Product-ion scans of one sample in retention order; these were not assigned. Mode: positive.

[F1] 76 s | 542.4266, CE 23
111.9823 92
133.0861 100
159.8593 96
177.1633 82
306.2211 92
345.1054 79

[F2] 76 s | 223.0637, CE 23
53.9454 19
68.9557 17
68.9753 16
69.8863 17
73.0333 17
83.9953 17
87.0302 16
223.0639 100

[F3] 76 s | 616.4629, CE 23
68.0755 80
184.7823 89
201.1975 100
265.2383 71
289.8909 88
457.9113 72

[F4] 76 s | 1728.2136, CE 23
183.6028 65
202.0655 100
252.2712 65
403.2118 65
1149.2733 71
1398.7208 70

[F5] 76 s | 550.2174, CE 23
84.8901 94
93.8578 72
145.0414 78
200.8475 100
507.2386 100

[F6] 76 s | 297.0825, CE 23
64.0368 91
75.9166 90
204.0345 93
268.0926 100

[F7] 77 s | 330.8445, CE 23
54.3814 90
55.4670 86
59.8616 87
70.3558 91
72.1454 89
79.4621 87
85.4658 87
107.2978 99
197.9474 99
221.2180 100
249.3690 100

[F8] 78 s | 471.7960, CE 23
68.9615 76
101.9839 71
174.8000 100

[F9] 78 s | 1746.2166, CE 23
199.3508 59
202.0656 100
272.7862 55
462.3371 63
463.5658 66
535.9608 55
539.9533 60
648.1413 58
997.4584 61

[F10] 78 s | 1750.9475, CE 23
166.5027 78
259.5225 89
303.7675 89
391.6186 84
446.9863 87
543.7384 87
684.3294 83
1017.2631 94
1478.4469 100
1716.6963 82

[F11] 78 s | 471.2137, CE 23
88.0849 20
131.9465 20
287.0958 24
412.1006 21
412.1350 22
471.2141 100

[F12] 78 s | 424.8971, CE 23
51.9910 83
57.0152 100
88.9781 94
92.0167 90
241.1655 87

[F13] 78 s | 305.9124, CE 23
54.0564 74
173.0365 100
181.0650 88
188.1648 72
219.9458 76

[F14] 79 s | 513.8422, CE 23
81.8737 96
120.9683 100
193.8987 98
338.2275 96
448.0045 92
465.4336 94
490.2103 95

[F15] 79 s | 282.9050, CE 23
54.6311 73
66.5003 83
74.5009 66
82.4057 82
86.2403 74
91.1130 69
102.9858 100
124.3917 79
139.2372 83
188.5156 77
210.4328 80

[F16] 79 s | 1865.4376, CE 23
157.5168 89
198.1381 90
248.6218 88
412.7955 89
536.3323 100
610.3408 90
780.1281 91
849.7700 100

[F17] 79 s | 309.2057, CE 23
53.8363 82
62.0679 84
67.1848 86
72.6061 91
79.0079 79
123.2424 76
123.4780 82
144.2599 89
164.6674 73
184.5557 87
226.3987 100

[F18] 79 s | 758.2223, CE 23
87.8937 4
107.9670 6
120.0716 5
124.8925 4
149.0453 9
167.0555 8
221.0851 15
225.0435 12
239.0950 32
281.0506 32
295.1035 6
299.0617 100
341.0188 11
355.0704 46
359.0291 38
415.0367 47
429.0878 63
503.1071 53
758.2219 9

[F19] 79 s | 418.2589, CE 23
65.5212 90
78.2270 100
96.5215 93
170.3971 93
265.2485 90
375.0673 96
412.2666 97

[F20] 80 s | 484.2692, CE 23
277.3404 38
305.8361 55
310.1048 43
375.7234 39
484.2746 100

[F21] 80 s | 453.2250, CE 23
52.9244 23
57.0863 27
131.8769 28
151.0052 28
453.2238 100

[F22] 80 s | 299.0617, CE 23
141.0504 64
224.7435 88
225.1280 100
299.0602 66

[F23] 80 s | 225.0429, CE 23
87.1052 47
121.8572 41
173.9160 45
225.0430 100

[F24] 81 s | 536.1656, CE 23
139.1778 24
281.0494 29
299.0616 100
415.0365 50
503.1059 40

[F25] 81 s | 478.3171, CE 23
54.9514 100
143.1556 84
146.1499 88
366.9758 93

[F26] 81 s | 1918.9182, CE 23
152.9473 69
154.9169 68
214.5655 77
278.8779 71
421.7186 88
456.2399 72
478.9421 81
506.5114 72
1593.1462 100

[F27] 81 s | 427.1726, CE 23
56.4916 17
64.4941 17
66.9144 19
67.6362 19
73.5100 23
87.0963 18
91.3065 18
230.4196 18
427.1720 100

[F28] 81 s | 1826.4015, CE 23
169.2248 79
176.9905 74
226.1831 85
432.1371 100
466.6323 97
578.0339 90
690.1916 75

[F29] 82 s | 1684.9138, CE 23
157.8403 67
202.0887 100
239.2699 64
292.8110 63
404.1467 54
443.2780 54
591.2045 54
990.1598 65
1383.4843 67
1447.9624 60
1552.5872 63

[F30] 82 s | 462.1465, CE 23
68.3499 82
69.5577 88
89.6633 82
93.1699 93
171.6835 79
184.0944 85
438.9546 100

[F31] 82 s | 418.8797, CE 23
88.9952 55
98.8892 50
140.1101 55
182.9781 51
202.0888 100
294.3449 75

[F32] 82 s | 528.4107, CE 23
63.0427 79
67.9329 100
176.8862 84
242.9019 89
261.2003 78
270.1576 75
313.9242 79
372.4092 96
490.5738 90

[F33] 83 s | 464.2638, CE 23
59.0805 82
215.1434 86
265.1653 79
273.9012 78
362.8796 100
440.3284 90
452.6692 84

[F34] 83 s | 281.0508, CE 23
55.9357 59
62.9892 62
85.9454 62
117.0346 63
179.1685 71
242.2269 75
281.0510 100

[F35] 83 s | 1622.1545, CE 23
157.9091 72
202.0656 100
206.5139 62
228.9366 78
290.7991 67
307.8985 64
314.9625 76
510.4145 71
598.4860 68
691.7163 70
1255.3186 99

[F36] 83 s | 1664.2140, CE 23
192.1371 95
193.1908 93
214.1560 93
229.3860 100
488.1858 96
580.6067 96
887.1902 93
912.7977 95
1025.3347 90

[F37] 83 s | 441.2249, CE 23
88.8840 5
96.0440 5
128.0703 4
176.8440 4
441.2246 100

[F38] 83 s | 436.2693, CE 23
52.5499 94
53.5624 78
62.2921 88
72.6640 81
112.8260 85
113.6669 91
127.4528 86
154.9947 100
171.7100 94
199.0666 89

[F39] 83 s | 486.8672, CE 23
54.0292 57
87.9157 69
94.9353 57
202.0657 100
215.0099 73
320.0686 78
475.9516 68

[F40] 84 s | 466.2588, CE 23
65.0352 80
75.9820 93
197.1274 88
237.8441 100
409.7166 96

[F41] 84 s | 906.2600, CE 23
128.9360 59
173.0312 51
233.2448 47
355.0714 64
429.0891 100
533.5471 49
542.7528 55
664.3526 58
724.7722 53
780.9249 52

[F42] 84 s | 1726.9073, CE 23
159.7946 77
209.8078 76
381.2484 76
653.7427 73
786.0838 78
1095.9406 100
1726.9183 82

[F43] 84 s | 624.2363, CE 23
72.0447 82
210.1604 69
222.7894 71
295.1032 100
354.7152 80
415.3028 82

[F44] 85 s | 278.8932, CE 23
73.0119 39
80.9479 100
100.0193 35
103.0042 39
164.0617 50
235.0565 46
251.1831 41

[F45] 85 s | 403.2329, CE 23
81.0238 86
183.0717 90
196.0337 87
205.0235 100

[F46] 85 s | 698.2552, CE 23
80.9479 61
141.0246 39
239.0953 100
295.1038 63
299.0617 44
369.1233 53
375.4346 35
509.6613 43

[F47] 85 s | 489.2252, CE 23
66.0758 6
71.9251 7
79.0213 7
411.6608 6
489.2242 100

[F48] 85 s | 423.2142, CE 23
63.0684 7
138.9730 6
202.0888 12
362.9629 6
387.2082 7
399.7460 7
423.2146 100

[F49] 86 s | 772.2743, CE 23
80.9480 100
99.0389 37
108.0765 38
202.0887 71
236.1488 40
317.9952 40
422.2280 43

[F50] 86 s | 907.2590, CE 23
129.9121 93
176.0833 88
265.1864 83
357.0690 79
420.7645 87
566.0182 82
804.4280 100
866.1570 84

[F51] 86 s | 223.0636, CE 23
54.0399 16
65.0678 17
164.0800 18
184.9597 18
223.0644 100

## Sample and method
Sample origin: Homo sapiens
MS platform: Thermo Orbitrap Exploris 240
Time: 24 hours post infection
Treatment: mock infection
Material: cultured fibroblast cells
Strain: HFF-hTERT fibroblasts
Sample: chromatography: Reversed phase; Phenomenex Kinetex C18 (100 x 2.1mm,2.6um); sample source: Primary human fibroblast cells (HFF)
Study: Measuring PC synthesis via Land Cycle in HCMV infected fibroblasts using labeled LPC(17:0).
